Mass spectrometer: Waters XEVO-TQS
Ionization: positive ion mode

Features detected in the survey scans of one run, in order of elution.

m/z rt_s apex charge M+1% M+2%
496.564 892 4.2e6 - - -
227.998 892 3.6e6 - - -
55.760 892 3.5e6 - - -
195.292 893 7.6e6 - - -
532.471 893 6.3e6 - - -
56.144 893 4.9e6 - - -
96.916 893 4.0e6 - - -
395.436 893 3.5e6 - - -
94.932 893 3.2e6 - - -
532.151 894 8.5e6 - - -
165.145 894 3.9e6 - - -
472.114 894 3.7e6 - - -
532.279 895 8.2e6 - - -
554.744 895 5.6e6 - - -
394.540 895 5.1e6 - - -
465.393 895 4.2e6 - - -
324.710 895 4.1e6 - - -
55.952 895 3.9e6 - - -
253.856 895 3.7e6 - - -
80.978 895 3.4e6 - - -
554.616 896 6.8e6 - - -
194.780 896 6.5e6 - - -
226.974 896 4.6e6 - - -
564.857 896 4.5e6 - - -
180.698 896 3.7e6 - - -
96.852 896 3.7e6 - - -
532.663 896 3.6e6 - - -
533.047 896 3.3e6 - - -
195.228 897 7.8e6 - - -
539.703 897 5.1e6 - - -
532.791 897 4.3e6 - - -
514.869 897 4.2e6 - - -
532.919 897 3.2e6 - - -
102.996 897 3.1e6 - - -
254.176 898 5.3e6 - - -
194.588 898 4.2e6 - - -
427.822 898 4.2e6 - - -
80.914 899 4.6e6 - - -
293.219 899 4.5e6 - - -
496.500 899 4.4e6 - - -
514.229 899 4.0e6 - - -
88.723 900 4.8e6 - - -
80.850 900 4.5e6 - - -
371.434 900 3.5e6 - - -
332.711 900 3.5e6 - - -
194.652 901 5.5e6 - - -
395.372 901 5.5e6 - - -
564.665 901 4.6e6 - - -
88.595 901 4.3e6 - - -
147.096 901 3.8e6 - - -
292.835 901 3.5e6 - - -
194.844 902 8.2e6 - - -
254.048 902 4.1e6 - - -
293.027 902 3.8e6 - - -
88.659 903 4.5e6 - - -
181.211 903 4.5e6 - - -
324.902 903 4.2e6 - - -
147.224 903 3.8e6 - - -
55.824 903 3.1e6 - - -
554.488 904 9.3e6 - - -
195.100 904 7.6e6 - - -
254.112 904 4.7e6 - - -
253.984 904 4.3e6 - - -
485.299 904 3.6e6 - - -
181.275 904 3.4e6 - - -
195.356 905 5.9e6 - - -
333.031 905 4.8e6 - - -
283.683 905 4.7e6 - - -
214.493 905 4.6e6 - - -
253.792 905 3.7e6 - - -
540.215 906 6.8e6 - - -
118.421 906 5.7e6 - - -
147.160 906 3.6e6 - - -
495.732 907 5.3e6 - - -
513.973 907 4.2e6 - - -
564.217 907 4.2e6 - - -
55.888 907 4.2e6 - - -
539.767 907 3.8e6 - - -
427.694 907 3.7e6 - - -
293.091 907 3.5e6 - - -
564.345 908 4.9e6 - - -
436.911 908 3.6e6 - - -
514.805 908 3.1e6 - - -
325.094 909 4.3e6 - - -
146.712 909 4.3e6 - - -
325.158 909 3.9e6 - - -
209.181 910 7.5e6 - - -
208.733 910 6.0e6 - - -
324.966 910 4.3e6 - - -
180.762 910 3.8e6 - - -
255.008 910 3.4e6 - - -
268.129 911 5.5e6 - - -
181.018 911 4.7e6 - - -
564.985 911 4.4e6 - - -
83.091 911 4.1e6 - - -
576.890 911 3.8e6 - - -
325.350 912 5.0e6 - - -
540.599 912 4.6e6 - - -
94.932 912 4.0e6 - - -
576.826 912 3.7e6 - - -
194.716 913 6.1e6 - - -
177.114 913 5.8e6 - - -
176.922 913 4.9e6 - - -
226.974 913 4.8e6 - - -
82.835 913 4.7e6 - - -
224.990 913 4.6e6 - - -
553.080 913 4.6e6 - - -
563.833 913 4.5e6 - - -
177.178 913 4.5e6 - - -
94.804 913 3.6e6 - - -
371.434 913 3.6e6 - - -
576.570 913 3.3e6 - - -
208.925 914 7.4e6 - - -
563.769 914 6.0e6 - - -
146.904 914 5.3e6 - - -
539.959 914 4.7e6 - - -
333.223 914 4.4e6 - - -
227.230 914 4.4e6 - - -
83.155 914 4.1e6 - - -
209.117 915 7.3e6 - - -
325.286 915 5.1e6 - - -
497.780 915 4.8e6 - - -
88.787 915 4.5e6 - - -
110.677 915 4.4e6 - - -
181.146 915 4.1e6 - - -
532.855 915 4.1e6 - - -
497.844 915 4.1e6 - - -
149.272 915 3.8e6 - - -
209.053 916 7.1e6 - - -
181.082 916 5.5e6 - - -
268.001 916 4.7e6 - - -
325.030 916 4.6e6 - - -
332.711 916 4.6e6 - - -
97.108 916 4.5e6 - - -
82.899 916 4.4e6 - - -
318.950 916 4.4e6 - - -
82.771 916 3.7e6 - - -
485.107 916 3.1e6 - - -
209.373 917 5.9e6 - - -
267.873 917 4.5e6 - - -
82.963 917 4.4e6 - - -
540.535 917 4.3e6 - - -
284.579 917 4.2e6 - - -
399.724 917 3.8e6 - - -
514.997 917 3.3e6 - - -
97.044 918 4.8e6 - - -
227.102 918 4.6e6 - - -
99.540 919 5.6e6 - - -
554.680 919 5.2e6 - - -
268.193 919 4.9e6 - - -
427.630 919 4.9e6 - - -
152.728 919 4.6e6 - - -
285.219 919 4.5e6 - - -
268.321 919 4.3e6 - - -
498.356 919 3.9e6 - - -
81.171 919 3.6e6 - - -
540.087 920 4.9e6 - - -
564.281 920 4.4e6 - - -
96.916 920 3.7e6 - - -
539.895 921 5.3e6 - - -
400.364 921 5.2e6 - - -
428.078 921 3.9e6 - - -
103.124 921 3.6e6 - - -
324.774 922 4.6e6 - - -
208.797 923 6.2e6 - - -
267.937 923 4.8e6 - - -
554.808 923 4.8e6 - - -
554.872 923 4.5e6 - - -
325.286 923 4.5e6 - - -
83.027 923 4.4e6 - - -
400.428 923 4.4e6 - - -
465.265 923 4.1e6 - - -
428.334 923 4.0e6 - - -
209.245 924 6.3e6 - - -
563.705 924 5.4e6 - - -
514.165 924 4.8e6 - - -
124.950 924 4.0e6 - - -
498.420 924 3.4e6 - - -
147.032 925 5.8e6 - - -
227.038 925 4.9e6 - - -
285.091 925 4.0e6 - - -
125.142 925 4.0e6 - - -
109.205 925 3.9e6 - - -
89.235 926 5.0e6 - - -
437.359 926 4.6e6 - - -
333.031 926 4.5e6 - - -
436.719 926 4.1e6 - - -
81.042 926 4.1e6 - - -
80.850 926 3.8e6 - - -
280.098 926 3.2e6 - - -
268.065 927 4.9e6 - - -
498.356 927 4.7e6 - - -
152.600 927 4.3e6 - - -
564.409 927 4.3e6 - - -
454.192 927 3.7e6 - - -
540.151 928 7.9e6 - - -
208.861 928 7.6e6 - - -
227.230 928 4.6e6 - - -
56.080 928 4.6e6 - - -
226.782 928 4.2e6 - - -
